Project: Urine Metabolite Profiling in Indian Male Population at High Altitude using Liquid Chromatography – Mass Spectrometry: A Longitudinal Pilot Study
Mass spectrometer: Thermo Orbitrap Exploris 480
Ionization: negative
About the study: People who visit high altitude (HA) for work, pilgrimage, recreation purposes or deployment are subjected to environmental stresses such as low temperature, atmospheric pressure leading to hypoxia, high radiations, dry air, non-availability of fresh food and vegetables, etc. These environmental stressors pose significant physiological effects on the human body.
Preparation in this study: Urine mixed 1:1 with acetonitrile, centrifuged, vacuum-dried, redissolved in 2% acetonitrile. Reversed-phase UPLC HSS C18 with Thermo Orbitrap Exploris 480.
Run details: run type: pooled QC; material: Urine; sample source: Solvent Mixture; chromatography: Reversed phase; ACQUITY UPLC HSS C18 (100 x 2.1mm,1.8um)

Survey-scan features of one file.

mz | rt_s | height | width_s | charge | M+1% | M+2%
205.9799 | 112 | 2.9e6 | 6 | - | - | -
543.1270 | 112 | 2.6e6 | 5 | - | - | -
206.9960 | 112 | 2.4e6 | 12 | - | - | -
501.1091 | 112 | 2.4e6 | 5 | - | - | -
226.3896 | 112 | 2.4e6 | 9 | - | - | -
115.0095 | 112 | 2.3e6 | 7 | - | - | -
119.0347 | 113 | 1.5e7 | 22 | - | - | -
162.0224 | 113 | 1.0e7 | 7 | 1 | 8 | 8
262.0744 | 113 | 9.2e6 | 10 | 1 | 13 | -
388.0330 | 113 | 6.5e6 | 5 | - | - | -
171.0656 | 113 | 4.6e6 | 10 | - | - | -
480.0853 | 113 | 2.6e6 | 6 | - | - | -
506.1145 | 113 | 2.6e6 | 5 | - | - | -
283.0673 | 113 | 2.5e6 | 6 | - | - | -
128.0350 | 114 | 1.5e7 | 32 | - | - | -
194.0485 | 114 | 1.1e7 | 10 | 1 | 9 | 4
651.0786 | 114 | 2.5e6 | 5 | - | - | -
623.1196 | 114 | 2.4e6 | 9 | - | - | -
138.0556 | 115 | 1.7e7 | 6 | 1 | 8 | -
111.0085 | 115 | 1.4e7 | 9 | 1 | 6 | -
154.9981 | 115 | 9.5e6 | 7 | 1 | 8 | -
481.0942 | 115 | 2.4e6 | 5 | - | - | -
396.0083 | 116 | 1.2e7 | 10 | 1 | 11 | 12
162.0224 | 116 | 1.0e7 | 5 | - | - | -
329.0866 | 116 | 5.9e6 | 6 | 1 | 24 | -
597.0900 | 116 | 4.8e6 | 5 | 1 | 24 | 20
445.0905 | 117 | 1.9e7 | 8 | 1 | 18 | 4
289.0554 | 117 | 5.2e6 | 10 | 1 | 15 | -
220.0640 | 117 | 4.0e6 | 11 | - | - | -
174.0764 | 117 | 3.9e6 | 4 | - | - | -
543.0574 | 117 | 3.8e6 | 8 | 1 | 18 | -
230.0661 | 117 | 2.7e6 | 8 | - | - | -
373.0986 | 118 | 6.0e6 | 9 | 1 | 13 | -
379.1594 | 119 | 2.7e6 | 7 | - | - | -
381.0481 | 119 | 2.3e6 | 6 | - | - | -
249.0065 | 119 | 2.2e6 | 6 | - | - | -
174.0765 | 120 | 8.7e6 | 6 | 1 | 9 | -
133.0503 | 120 | 4.4e6 | 68 | - | - | -
328.0808 | 120 | 3.8e6 | 7 | - | - | -
215.9964 | 120 | 2.9e6 | 5 | - | - | -
116.0351 | 120 | 2.5e6 | 9 | - | - | -
252.0537 | 121 | 7.0e6 | 6 | - | - | -
213.0872 | 121 | 4.6e6 | 9 | 1 | 9 | -
293.0867 | 121 | 3.4e6 | 9 | 1 | 13 | -
144.0298 | 122 | 1.1e7 | 6 | 1 | 6 | -
126.0306 | 122 | 1.1e7 | 16 | - | - | -
288.1190 | 122 | 1.0e7 | 13 | 1 | 12 | -
233.0116 | 122 | 9.8e6 | 5 | 1 | 8 | -
270.1085 | 122 | 3.9e6 | 13 | 1 | 15 | -
386.0859 | 122 | 2.5e6 | 12 | - | - | -
234.9908 | 123 | 1.2e7 | 5 | - | - | -
211.0716 | 123 | 4.0e6 | 6 | - | - | -
267.1340 | 123 | 2.7e6 | 7 | - | - | -
151.0607 | 124 | 3.9e6 | 13 | - | - | -
265.0918 | 124 | 3.7e6 | 11 | 1 | 12 | -
297.1180 | 124 | 3.1e6 | 6 | 1 | 15 | -
302.0506 | 124 | 3.0e6 | 11 | - | - | -
326.0505 | 124 | 2.7e6 | 9 | 1 | 14 | -
287.0877 | 124 | 2.6e6 | 8 | - | - | -
147.0658 | 126 | 1.7e7 | 5 | - | - | -
178.0534 | 126 | 1.3e7 | 6 | 1 | 5 | -
301.0553 | 126 | 6.8e6 | 9 | 1 | 13 | -
206.9960 | 126 | 6.5e6 | 6 | - | - | -
344.0387 | 126 | 5.5e6 | 6 | 1 | 11 | -
320.0910 | 126 | 3.3e6 | 10 | - | - | -
219.9913 | 126 | 2.8e6 | 7 | - | - | -
134.0607 | 126 | 2.5e6 | 86 | - | - | -
129.0190 | 127 | 9.7e6 | 7 | - | - | -
287.0697 | 127 | 2.5e6 | 15 | - | - | -
125.0241 | 128 | 1.1e7 | 3 | - | - | -
216.0328 | 128 | 8.4e6 | 6 | - | - | -
467.1288 | 128 | 5.7e6 | 5 | 1 | 17 | -
181.0357 | 128 | 4.2e6 | 6 | - | - | -
204.0869 | 128 | 3.8e6 | 8 | - | - | -
367.0437 | 129 | 1.6e7 | 6 | 1 | 12 | -
315.0822 | 129 | 1.3e7 | 5 | 1 | 12 | -
447.1061 | 129 | 1.0e7 | 5 | 1 | 20 | -
269.0768 | 129 | 8.3e6 | 6 | 1 | 14 | -
188.0921 | 129 | 8.1e6 | 6 | 1 | 8 | -
137.0352 | 129 | 6.2e6 | 6 | - | - | -
161.0449 | 129 | 5.4e6 | 7 | 1 | 8 | -
392.1183 | 129 | 4.1e6 | 7 | 1 | 20 | -
573.1775 | 129 | 3.4e6 | 6 | 1 | 27 | -
417.1498 | 129 | 2.3e6 | 5 | - | - | -
246.0431 | 130 | 1.4e7 | 6 | 1 | 8 | -
491.0594 | 130 | 8.4e6 | 4 | 1 | 18 | -
248.9700 | 130 | 6.8e6 | 7 | 1 | 7 | -
125.0241 | 130 | 5.8e6 | 4 | - | - | -
250.0745 | 130 | 5.2e6 | 6 | 1 | 12 | -
433.1081 | 130 | 2.7e6 | 5 | - | - | -
141.0189 | 130 | 2.6e6 | 6 | - | - | -
200.0556 | 131 | 1.1e7 | 7 | 1 | 9 | -
144.0661 | 131 | 9.4e6 | 10 | - | - | -
194.9419 | 131 | 6.7e6 | 4 | - | - | -
451.1201 | 131 | 5.0e6 | 5 | - | - | -
459.0859 | 131 | 4.3e6 | 4 | - | - | -
224.0589 | 131 | 4.2e6 | 5 | - | - | -
211.0369 | 131 | 3.9e6 | 5 | - | - | -
197.8071 | 131 | 3.6e6 | 7 | - | - | -
262.0744 | 131 | 3.5e6 | 6 | - | - | -
195.8101 | 131 | 2.9e6 | 6 | - | - | -
156.0661 | 131 | 2.3e6 | 6 | - | - | -
585.1549 | 131 | 2.3e6 | 5 | - | - | -
489.0801 | 132 | 1.4e7 | 4 | 1 | 18 | -
307.9892 | 132 | 9.9e6 | 5 | 1 | 9 | 8
534.1266 | 132 | 7.0e6 | 6 | 1 | 26 | -
290.0692 | 132 | 7.0e6 | 6 | 1 | 11 | -
214.0171 | 132 | 6.9e6 | 5 | - | - | -
400.0916 | 132 | 5.1e6 | 6 | - | - | -
182.0330 | 132 | 3.1e6 | 6 | - | - | -
227.9962 | 132 | 2.9e6 | 5 | - | - | -
177.0095 | 132 | 2.8e6 | 6 | - | - | -
437.1039 | 132 | 2.7e6 | 5 | - | - | -
246.0067 | 132 | 2.3e6 | 12 | - | - | -
203.9964 | 133 | 1.2e7 | 6 | - | - | -
279.0030 | 133 | 6.8e6 | 6 | - | - | -
142.0505 | 133 | 5.2e6 | 12 | - | - | -
153.0188 | 133 | 4.7e6 | 8 | - | - | -
460.0335 | 133 | 2.8e6 | 4 | - | - | -
510.0724 | 133 | 2.2e6 | 4 | - | - | -
147.0658 | 134 | 1.4e7 | 5 | - | - | -
497.1141 | 134 | 6.3e6 | 5 | - | - | -
290.0328 | 134 | 5.9e6 | 10 | - | - | -
131.0346 | 134 | 4.3e6 | 12 | - | - | -
621.0425 | 134 | 4.0e6 | 4 | - | - | -
250.9856 | 134 | 4.0e6 | 9 | - | - | -
423.0210 | 134 | 2.3e6 | 5 | - | - | -
144.0662 | 135 | 1.7e7 | 6 | 1 | 10 | -
219.9955 | 135 | 7.7e6 | 6 | - | - | -
175.0241 | 135 | 6.8e6 | 4 | - | - | -
460.9811 | 135 | 5.8e6 | 5 | - | - | -
438.9993 | 135 | 5.4e6 | 5 | - | - | -
139.0395 | 135 | 4.5e6 | 3 | - | - | -
222.9908 | 135 | 3.9e6 | 8 | - | - | -
226.3899 | 135 | 3.8e6 | 13 | - | - | -
127.0397 | 135 | 3.6e6 | 10 | - | - | -
357.0672 | 135 | 3.4e6 | 10 | - | - | -
338.9447 | 135 | 2.7e6 | 6 | - | - | -
577.0709 | 135 | 2.5e6 | 4 | - | - | -
642.1650 | 136 | 1.3e7 | 6 | 1 | 30 | 8
568.0719 | 136 | 4.5e6 | 6 | 1 | 28 | -
835.2246 | 136 | 4.0e6 | 4 | - | - | -
227.0220 | 136 | 2.8e6 | 6 | - | - | -
115.0398 | 137 | 1.2e7 | 13 | 1 | 9 | -
191.0012 | 137 | 1.2e7 | 4 | - | - | -
126.0305 | 137 | 1.0e7 | 5 | - | - | -
873.1844 | 137 | 8.7e6 | 6 | 1 | 32 | -
542.1969 | 137 | 4.6e6 | 6 | - | - | -
527.1497 | 137 | 4.2e6 | 6 | 1 | 31 | -
232.9751 | 137 | 3.4e6 | 8 | - | - | -
232.0817 | 137 | 2.3e6 | 10 | - | - | -
151.0606 | 138 | 3.9e6 | 4 | - | - | -
113.0241 | 139 | 1.2e7 | 6 | - | - | -
376.0869 | 139 | 4.2e6 | 9 | - | - | -
226.3880 | 139 | 4.0e6 | 8 | - | - | -
703.1811 | 139 | 3.9e6 | 6 | 1 | 24 | -
1307.8698 | 139 | 3.5e6 | 6 | 2 | 156 | -
1307.3682 | 140 | 7.7e6 | 6 | 1 | 72 | 30
150.0552 | 140 | 4.6e6 | 11 | - | - | -
1143.8226 | 140 | 4.1e6 | 6 | 2 | 127 | -
263.0220 | 141 | 1.8e7 | 8 | 1 | 9 | 5
518.0950 | 141 | 6.2e6 | 7 | 1 | 20 | -
751.1474 | 141 | 5.7e6 | 10 | 1 | 28 | -
101.0606 | 141 | 3.9e6 | 8 | - | - | -
362.0632 | 141 | 3.0e6 | 13 | - | - | -
691.1368 | 141 | 3.0e6 | 11 | 1 | 61 | -
590.1162 | 141 | 2.5e6 | 5 | - | - | -
576.1005 | 142 | 1.2e7 | 7 | 1 | 24 | -
577.1687 | 142 | 4.7e6 | 8 | 1 | 32 | -
476.0666 | 142 | 4.6e6 | 7 | 2 | 63 | -
252.0537 | 142 | 3.3e6 | 8 | - | - | -
675.1626 | 143 | 1.5e7 | 12 | 1 | 32 | 8
639.6138 | 143 | 3.3e6 | 5 | 2 | 63 | -
424.0631 | 143 | 3.3e6 | 11 | - | - | -
234.9908 | 144 | 1.8e7 | 7 | - | - | -
126.0306 | 144 | 1.1e7 | 9 | - | - | -
656.1444 | 144 | 8.5e6 | 7 | 1 | 29 | 9
250.0744 | 144 | 5.7e6 | 10 | - | - | -
298.9525 | 144 | 4.5e6 | 10 | - | - | -
701.1702 | 145 | 4.6e6 | 6 | 1 | 33 | -
416.0817 | 145 | 3.4e6 | 12 | - | - | -
319.0595 | 145 | 3.0e6 | 11 | - | - | -
119.0347 | 146 | 1.4e7 | 20 | - | - | -
220.9753 | 146 | 8.2e6 | 11 | 1 | 9 | -
374.0761 | 146 | 4.0e6 | 6 | - | - | -
193.0168 | 146 | 3.0e6 | 9 | - | - | -
348.0685 | 146 | 2.8e6 | 9 | - | - | -
329.0501 | 147 | 1.2e7 | 9 | 1 | 14 | -
148.9727 | 147 | 6.7e6 | 15 | - | - | -
161.0813 | 147 | 3.2e6 | 8 | - | - | -
446.0357 | 147 | 2.9e6 | 9 | - | - | -
384.0452 | 147 | 2.7e6 | 6 | - | - | -
173.0449 | 147 | 2.3e6 | 13 | - | - | -
239.0776 | 148 | 1.5e7 | 6 | 1 | 13 | 3
275.0542 | 148 | 1.4e7 | 6 | 1 | 8 | 37
217.9882 | 148 | 4.2e6 | 14 | - | - | -
319.0659 | 148 | 3.3e6 | 11 | 1 | 16 | -
125.0466 | 148 | 3.2e6 | 6 | - | - | -
215.1029 | 148 | 1.4e7 | 11 | 1 | 11 | -
175.0605 | 148 | 5.8e6 | 9 | 1 | 6 | -
129.0190 | 148 | 2.9e6 | 5 | - | - | -
167.0343 | 148 | 2.8e6 | 14 | 1 | 11 | -
252.1456 | 150 | 3.4e6 | 6 | 1 | 12 | -
143.0345 | 150 | 1.3e7 | 5 | - | - | -
187.0605 | 150 | 9.6e6 | 15 | 1 | 9 | -
112.0514 | 150 | 4.4e6 | 11 | - | - | -
301.0918 | 150 | 4.3e6 | 6 | 1 | 14 | -
151.0607 | 150 | 3.7e6 | 14 | - | - | -
262.9857 | 151 | 3.2e6 | 8 | - | - | -
257.1133 | 151 | 2.3e6 | 9 | - | - | -
327.0839 | 152 | 7.5e6 | 7 | 1 | 8 | 4
162.0224 | 152 | 3.8e6 | 21 | - | - | -
187.0605 | 153 | 9.0e6 | 8 | 1 | 10 | -
381.0343 | 153 | 9.0e6 | 6 | 1 | 11 | 9
188.0921 | 153 | 8.2e6 | 12 | 1 | 9 | -
246.0973 | 153 | 2.8e6 | 8 | 1 | 10 | -
193.0346 | 153 | 2.6e6 | 22 | - | - | -
246.9908 | 153 | 2.6e6 | 7 | - | - | -
318.0819 | 153 | 2.6e6 | 8 | 1 | 17 | -
567.1419 | 153 | 2.3e6 | 5 | - | - | -
203.9964 | 153 | 2.3e6 | 5 | - | - | -
446.1398 | 153 | 2.3e6 | 18 | - | - | -
126.0306 | 154 | 1.0e7 | 9 | - | - | -
151.0607 | 154 | 3.5e6 | 8 | - | - | -
281.1244 | 154 | 3.2e6 | 8 | 1 | 12 | -
128.0350 | 155 | 1.5e7 | 29 | - | - | -
197.8071 | 155 | 1.2e7 | 12 | - | - | -
195.8101 | 155 | 8.6e6 | 12 | - | - | -
125.0241 | 155 | 7.3e6 | 11 | - | - | -
199.8042 | 155 | 6.0e6 | 12 | - | - | -
117.0555 | 156 | 7.1e6 | 8 | - | - | -
301.0554 | 157 | 9.9e6 | 11 | 1 | 15 | -
195.0515 | 157 | 3.3e6 | 3 | - | - | -
202.0712 | 158 | 3.0e6 | 4 | - | - | -
309.1114 | 160 | 1.1e7 | 7 | 1 | 12 | 4
161.0813 | 160 | 3.1e6 | 6 | 1 | 8 | -
126.0306 | 161 | 1.0e7 | 10 | - | - | -
113.0242 | 161 | 9.4e6 | 11 | - | - | -
295.0924 | 161 | 6.7e6 | 11 | 1 | 11 | -
277.0819 | 161 | 6.0e6 | 9 | 1 | 16 | -
196.0720 | 161 | 4.9e6 | 4 | 1 | 10 | 58
387.0601 | 161 | 3.9e6 | 5 | - | - | -
328.0662 | 162 | 1.3e7 | 9 | 1 | 16 | 2
335.0527 | 162 | 1.1e7 | 7 | 1 | 15 | 34
299.0761 | 162 | 7.4e6 | 8 | 1 | 16 | -
112.0514 | 162 | 4.2e6 | 6 | - | - | -
345.0812 | 162 | 2.5e6 | 9 | 1 | 19 | -
206.9961 | 163 | 5.8e6 | 7 | - | - | -
137.0240 | 163 | 5.7e6 | 8 | 1 | 6 | -
247.0748 | 163 | 3.8e6 | 7 | 1 | 10 | -
202.0713 | 164 | 1.7e7 | 9 | 1 | 8 | -
161.0449 | 164 | 1.5e7 | 13 | 1 | 9 | -
168.0296 | 164 | 8.3e6 | 4 | - | - | -
258.9907 | 164 | 3.3e6 | 22 | - | - | -
129.0190 | 164 | 3.1e6 | 56 | - | - | -
159.0657 | 164 | 3.0e6 | 14 | - | - | -
249.0969 | 164 | 3.0e6 | 10 | - | - | -
342.0816 | 165 | 6.7e6 | 8 | 1 | 15 | -
260.0765 | 165 | 3.9e6 | 14 | 1 | 16 | -
288.1078 | 165 | 3.5e6 | 8 | 1 | 17 | -
144.0662 | 165 | 3.5e6 | 28 | - | - | -
242.0661 | 165 | 3.3e6 | 13 | - | - | -
145.0502 | 165 | 2.4e6 | 26 | - | - | -
111.0085 | 166 | 5.2e6 | 12 | - | - | -
243.1340 | 166 | 2.9e6 | 40 | 1 | 16 | -
246.9908 | 166 | 2.7e6 | 8 | - | - | -
203.0012 | 167 | 1.7e7 | 7 | 1 | 7 | 4
518.0445 | 167 | 1.1e7 | 6 | 1 | 22 | 13
208.9753 | 167 | 9.9e6 | 6 | 1 | 5 | -
112.0514 | 167 | 4.6e6 | 48 | - | - | -
275.0697 | 167 | 3.7e6 | 15 | - | - | -
154.9981 | 167 | 3.2e6 | 11 | - | - | -
383.0075 | 167 | 2.8e6 | 12 | 1 | 18 | -
495.0729 | 167 | 2.7e6 | 4 | - | - | -
290.0870 | 167 | 2.5e6 | 11 | - | - | -
219.9955 | 167 | 2.3e6 | 6 | - | - | -
126.0306 | 168 | 1.0e7 | 5 | - | - | -
585.1373 | 168 | 9.4e6 | 6 | 1 | 31 | -
516.1021 | 168 | 4.5e6 | 6 | 1 | 19 | -
208.9576 | 169 | 6.0e6 | 6 | - | - | -
385.0443 | 169 | 4.5e6 | 6 | 1 | 17 | -
283.0673 | 169 | 3.9e6 | 8 | - | - | -
662.2401 | 169 | 2.4e6 | 7 | 1 | 37 | -
394.0658 | 169 | 2.3e6 | 8 | - | - | -
166.0502 | 170 | 1.5e7 | 4 | 1 | 10 | -
382.0152 | 170 | 8.7e6 | 12 | - | - | -
332.0755 | 170 | 6.8e6 | 8 | 1 | 9 | 33
173.0449 | 170 | 3.8e6 | 9 | - | - | -
353.9944 | 170 | 2.5e6 | 8 | - | - | -
248.9700 | 171 | 1.7e7 | 6 | 1 | 6 | 4
493.0207 | 171 | 6.6e6 | 5 | 1 | 15 | -
303.0822 | 171 | 6.0e6 | 6 | 1 | 12 | -
293.0535 | 171 | 5.9e6 | 7 | - | - | -
412.0551 | 171 | 5.4e6 | 5 | - | - | -
198.0400 | 171 | 5.2e6 | 4 | 1 | 14 | -
543.1127 | 171 | 4.2e6 | 5 | 1 | 17 | -
325.9634 | 171 | 3.7e6 | 5 | - | - | -
230.0119 | 171 | 3.4e6 | 6 | - | - | -
790.1274 | 171 | 2.4e6 | 4 | - | - | -
612.1480 | 172 | 1.5e7 | 6 | 1 | 29 | 4
195.8100 | 172 | 5.8e6 | 5 | - | - | -
515.0026 | 172 | 3.2e6 | 5 | - | - | -
859.1621 | 172 | 3.0e6 | 5 | 1 | 36 | -
463.1010 | 173 | 6.7e6 | 14 | 1 | 22 | -
401.1105 | 173 | 5.6e6 | 14 | 1 | 22 | 32
173.0812 | 174 | 7.2e6 | 6 | 1 | 11 | -
151.0607 | 174 | 4.1e6 | 15 | - | - | -
731.2754 | 174 | 2.5e6 | 12 | 1 | 61 | -
119.0347 | 175 | 1.2e7 | 17 | - | - | -
128.0350 | 175 | 1.2e7 | 22 | 1 | 9 | -
126.0306 | 175 | 1.0e7 | 13 | - | - | -
123.0561 | 175 | 4.2e6 | 8 | - | - | -
255.0434 | 175 | 2.5e6 | 7 | - | - | -
262.0744 | 176 | 5.8e6 | 11 | - | - | -
205.9799 | 176 | 5.2e6 | 4 | - | - | -
314.0505 | 176 | 4.2e6 | 9 | 1 | 14 | -
336.0713 | 176 | 4.0e6 | 10 | - | - | -
571.1217 | 176 | 2.8e6 | 6 | 1 | 30 | -
181.0711 | 176 | 2.4e6 | 95 | - | - | -
158.0817 | 176 | 2.3e6 | 15 | - | - | -
410.9680 | 177 | 4.4e6 | 5 | - | - | -
284.9369 | 177 | 4.3e6 | 6 | - | - | -
777.1092 | 177 | 3.1e6 | 5 | - | - | -
123.0085 | 177 | 2.3e6 | 12 | - | - | -
161.0813 | 178 | 1.9e7 | 4 | 1 | 11 | -
125.0241 | 178 | 1.3e7 | 8 | 1 | 8 | -
456.0257 | 178 | 6.4e6 | 6 | 1 | 15 | 9
131.0345 | 178 | 6.3e6 | 4 | - | - | -
340.0659 | 178 | 6.0e6 | 10 | 1 | 18 | -
205.9800 | 178 | 5.6e6 | 6 | - | - | -
432.9499 | 178 | 4.4e6 | 5 | - | - | -
159.0657 | 179 | 4.6e6 | 10 | 1 | 8 | -
134.0607 | 179 | 2.6e6 | 70 | - | - | -
204.9754 | 180 | 3.7e6 | 9 | - | - | -
206.9959 | 181 | 5.7e6 | 5 | - | - | -
342.0816 | 181 | 4.8e6 | 9 | 1 | 19 | -
167.0456 | 181 | 4.5e6 | 4 | - | - | -
249.0064 | 181 | 3.8e6 | 11 | - | - | -
175.0605 | 183 | 6.9e6 | 8 | 1 | 8 | -
159.0657 | 183 | 4.4e6 | 10 | - | - | -
124.0401 | 183 | 3.3e6 | 9 | - | - | -
197.8071 | 184 | 1.5e7 | 10 | 1 | 4 | 39
195.8101 | 184 | 1.2e7 | 12 | 1 | 3 | -
377.1074 | 184 | 2.2e6 | 7 | 1 | 14 | -
151.0607 | 185 | 3.6e6 | 14 | - | - | -
126.0306 | 186 | 1.1e7 | 29 | - | - | -
197.8071 | 187 | 1.7e7 | 7 | - | - | -
232.9751 | 187 | 1.6e7 | 3 | - | - | -
195.8101 | 187 | 1.1e7 | 7 | 1 | 3 | -
293.0867 | 187 | 8.9e6 | 16 | 1 | 12 | -
125.0241 | 187 | 4.0e6 | 10 | - | - | -
267.0724 | 187 | 3.0e6 | 6 | - | - | -
203.0012 | 187 | 2.7e6 | 6 | - | - | -
291.0169 | 187 | 2.4e6 | 6 | - | - | -
243.9911 | 189 | 7.4e6 | 8 | 1 | 8 | -
475.1564 | 189 | 4.0e6 | 6 | 1 | 20 | -
149.0715 | 189 | 2.8e6 | 7 | - | - | -
323.9840 | 189 | 2.4e6 | 5 | - | - | -
149.0464 | 190 | 1.2e7 | 6 | 1 | 7 | -
583.1507 | 190 | 8.7e6 | 6 | 1 | 22 | -
281.0880 | 190 | 8.7e6 | 7 | 1 | 10 | -
187.0604 | 190 | 3.1e6 | 9 | - | - | -
119.0347 | 191 | 1.1e7 | 6 | - | - | -
515.0704 | 191 | 3.8e6 | 5 | 1 | 18 | -
153.0187 | 191 | 3.4e6 | 5 | - | - | -
510.0914 | 192 | 4.9e6 | 6 | 1 | 18 | 27
151.0607 | 192 | 4.1e6 | 11 | - | - | -
466.9576 | 192 | 2.7e6 | 6 | - | - | -
461.9788 | 193 | 5.8e6 | 6 | 1 | 15 | -
307.9529 | 193 | 2.4e6 | 7 | - | - | -
211.0828 | 193 | 2.3e6 | 10 | - | - | -
148.0397 | 193 | 2.6e6 | 6 | - | - | -
215.1028 | 194 | 1.9e7 | 9 | 1 | 10 | -
210.0399 | 194 | 8.9e6 | 10 | 1 | 12 | -
439.0435 | 194 | 3.2e6 | 7 | 1 | 21 | -
166.0503 | 194 | 2.2e6 | 14 | - | - | -
498.0626 | 195 | 8.4e6 | 6 | 1 | 21 | 9
317.0502 | 195 | 6.9e6 | 12 | - | - | -
477.0624 | 195 | 4.4e6 | 7 | 1 | 31 | -
260.0223 | 195 | 3.4e6 | 10 | 1 | 13 | -
503.0416 | 195 | 3.4e6 | 8 | 1 | 21 | -
367.0259 | 195 | 2.4e6 | 8 | - | - | -
539.1254 | 196 | 8.4e6 | 6 | 1 | 24 | 8
230.9958 | 196 | 4.5e6 | 9 | - | - | -
571.1218 | 196 | 3.8e6 | 8 | 1 | 24 | -
286.0557 | 196 | 3.1e6 | 11 | 1 | 19 | -
480.1062 | 196 | 2.4e6 | 7 | 1 | 28 | -
338.0868 | 197 | 4.3e6 | 9 | 1 | 18 | -
186.0400 | 197 | 3.1e6 | 4 | 1 | 11 | -
484.0569 | 197 | 2.6e6 | 6 | - | - | -
352.1135 | 198 | 6.1e6 | 9 | 1 | 17 | -
357.0812 | 198 | 3.7e6 | 8 | 1 | 19 | -
142.0505 | 198 | 2.7e6 | 12 | - | - | -
276.0536 | 199 | 1.5e7 | 8 | 1 | 11 | 5
303.0709 | 199 | 6.0e6 | 9 | 1 | 13 | -
274.0016 | 199 | 5.4e6 | 7 | - | - | -
175.0241 | 199 | 2.3e6 | 18 | - | - | -
345.0812 | 200 | 1.8e7 | 7 | 1 | 15 | -
220.0639 | 200 | 6.8e6 | 4 | - | - | -
162.0224 | 200 | 5.3e6 | 9 | - | - | -
